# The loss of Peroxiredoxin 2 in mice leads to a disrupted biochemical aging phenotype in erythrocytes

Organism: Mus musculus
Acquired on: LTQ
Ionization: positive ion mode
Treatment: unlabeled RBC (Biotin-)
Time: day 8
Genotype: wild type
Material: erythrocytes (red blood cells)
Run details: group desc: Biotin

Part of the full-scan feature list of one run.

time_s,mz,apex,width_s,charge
322,843.2,1.9e4,4,-
322,692.0,1.7e4,3,-
322,557.4,1.7e4,8,-
322,515.3,1.5e4,7,-
322,131.2,1.5e4,10,-
322,822.5,6.9e4,5,1
322,788.4,2.8e4,2,-
322,845.5,2.6e4,4,-
322,651.3,2.5e4,6,-
322,533.4,2.4e4,12,-
322,554.1,2.4e4,3,-
322,385.3,7.9e4,3,-
322,271.2,7.1e4,2,-
322,785.6,6.5e4,4,-
322,844.4,3.0e4,4,-
322,638.3,2.2e4,10,-
322,688.6,2.1e4,3,-
322,905.0,2.0e4,4,-
322,191.1,1.1e4,4,-
323,287.1,6.7e4,2,-
323,289.2,5.5e4,4,-
323,241.2,4.2e4,8,-
323,259.2,4.0e4,7,-
323,872.5,2.3e4,6,-
323,537.5,2.1e4,7,-
323,233.3,1.9e4,13,-
323,780.5,1.8e4,3,-
323,713.3,1.1e4,3,-
323,589.2,1.1e4,3,-
323,658.5,2.9e4,2,-
323,774.4,2.4e4,5,-
323,621.7,2.2e4,3,-
323,616.4,1.6e4,4,-
324,814.3,6.8e4,2,-
324,217.2,4.0e4,13,-
324,269.2,3.6e4,13,-
324,819.8,3.1e4,6,-
324,807.6,2.2e4,8,-
324,728.8,2.2e4,3,-
324,768.8,2.1e4,6,-
324,619.5,2.1e4,6,-
324,177.1,1.7e4,4,-
324,264.2,5.1e4,2,-
324,347.2,4.9e4,4,-
324,457.2,4.7e4,2,-
324,446.4,3.8e4,7,-
324,159.2,3.4e4,14,-
324,747.6,2.9e4,4,-
324,772.3,2.4e4,2,-
324,491.3,2.3e4,5,-
324,650.5,2.3e4,4,-
324,737.2,2.3e4,5,-
324,467.4,2.2e4,4,-
324,749.8,1.9e4,4,-
324,689.3,1.9e4,3,-
324,683.0,1.5e4,2,-
324,155.2,1.4e4,5,-
324,236.2,4.0e4,2,-
324,851.5,3.9e4,6,-
324,666.9,3.8e4,2,-
324,100.2,3.8e4,47,-
324,268.2,3.7e4,9,-
324,124.1,3.4e4,16,-
324,306.3,3.0e4,5,-
324,697.5,2.2e4,3,-
324,507.3,2.0e4,10,-
324,698.8,2.0e4,5,-
324,888.0,1.4e4,6,-
325,166.1,5.0e4,15,-
325,468.3,4.2e4,3,-
325,493.4,3.6e4,4,-
325,843.6,3.1e4,2,-
325,351.3,2.9e4,5,-
325,905.4,2.9e4,5,-
325,495.4,2.1e4,4,-
325,153.2,1.5e4,9,-
325,410.2,7.5e4,3,-
325,316.2,7.2e4,4,-
325,299.2,6.4e4,18,-
325,449.4,5.8e4,15,-
325,488.2,5.3e4,3,-
325,519.5,5.1e4,5,-
325,782.4,4.8e4,7,1
325,786.5,2.9e4,11,-
325,644.2,2.7e4,4,-
325,536.2,2.4e4,3,-
325,599.4,2.2e4,4,-
325,218.1,2.1e4,7,-
325,775.4,2.0e4,3,-
325,753.6,1.9e4,6,-
325,755.5,1.7e4,2,-
325,711.4,1.4e4,4,-
326,673.3,5.7e4,5,-
326,534.3,5.7e4,2,1
326,674.4,5.6e4,10,1
326,570.4,4.3e4,3,-
326,374.1,3.9e4,12,-
326,453.3,2.7e4,3,-
326,797.4,2.2e4,5,-
326,603.2,2.1e4,3,-
326,735.7,1.6e4,6,-
326,285.2,4.9e4,2,-
326,649.3,3.4e4,5,-
326,695.4,2.7e4,2,-
326,696.4,2.5e4,4,-
326,856.4,2.5e4,3,-
326,611.7,2.0e4,4,-
326,646.5,1.9e4,3,-
326,873.5,1.8e4,7,-
326,915.4,1.4e4,4,-
326,328.2,7.2e4,11,-
326,475.4,6.4e4,2,-
326,439.2,4.4e4,4,-
326,663.1,3.5e4,5,-
326,880.9,2.5e4,5,-
326,876.8,1.9e4,2,-
326,613.0,1.8e4,7,-
327,456.2,6.6e4,3,-
327,494.3,5.6e4,3,-
327,263.2,5.0e4,1,-
327,422.1,3.7e4,11,-
327,839.5,3.4e4,3,-
327,857.5,2.7e4,2,-
327,558.1,2.6e4,2,-
327,881.8,2.4e4,3,-
327,899.8,2.2e4,4,-
327,656.2,2.0e4,6,-
327,862.7,1.7e4,3,-
327,365.3,7.8e4,2,-
327,841.5,4.8e4,6,-
327,854.6,4.2e4,3,1
327,771.6,2.7e4,2,-
327,867.0,2.3e4,5,-
327,653.4,2.0e4,4,-
327,158.2,1.9e4,17,-
327,692.2,1.4e4,3,-
328,554.2,6.0e4,4,1
328,549.3,5.7e4,4,-
328,637.1,4.5e4,3,-
328,486.2,4.2e4,2,-
328,539.4,4.1e4,1,-
328,846.2,4.0e4,2,-
328,537.2,2.5e4,4,-
328,655.2,2.5e4,3,-
328,804.6,2.4e4,6,-
328,271.5,2.3e4,2,-
328,266.3,1.5e4,3,-
328,726.6,1.3e4,2,-
328,792.1,1.3e4,3,-
328,550.3,6.9e4,2,-
328,411.2,6.5e4,7,-
328,317.4,6.4e4,4,-
328,424.2,6.2e4,4,-
328,727.5,4.4e4,2,1
328,683.5,4.1e4,4,1
328,409.3,4.0e4,15,-
328,511.3,3.8e4,3,-
328,836.5,3.3e4,10,-
328,596.4,3.2e4,1,-
328,847.6,3.2e4,14,-
328,179.2,2.7e4,6,-
328,738.5,2.7e4,7,-
328,700.5,2.7e4,5,-
328,878.4,2.3e4,3,-
328,720.5,2.1e4,3,-
328,192.2,1.9e4,9,-
328,188.2,1.8e4,4,-
328,697.3,1.7e4,4,-
328,877.6,1.7e4,5,-
328,715.2,1.5e4,5,-
328,552.4,7.1e4,2,1
328,512.2,4.8e4,5,-
328,595.4,4.8e4,2,-
328,713.2,2.5e4,5,-
329,375.3,7.3e4,3,-
329,278.3,5.9e4,4,-
329,228.2,4.4e4,5,-
329,312.3,4.0e4,8,-
329,543.3,3.8e4,2,-
329,637.9,3.3e4,5,-
329,713.8,3.2e4,5,-
329,510.2,3.2e4,10,-
329,618.3,3.0e4,7,-
329,764.4,2.7e4,5,-
329,710.4,2.4e4,3,-
329,734.3,2.4e4,8,-
329,581.3,1.8e4,8,-
329,326.1,7.6e4,2,-
329,630.7,5.7e4,3,-
329,310.2,5.5e4,2,-
329,746.6,5.4e4,3,-
329,749.0,3.8e4,4,-
329,483.4,3.8e4,4,-
329,741.6,3.3e4,4,-
329,718.4,3.0e4,4,-
329,722.9,2.9e4,2,-
329,578.1,2.4e4,3,-
329,624.1,2.4e4,10,-
329,748.2,2.3e4,5,-
329,712.0,2.2e4,1,-
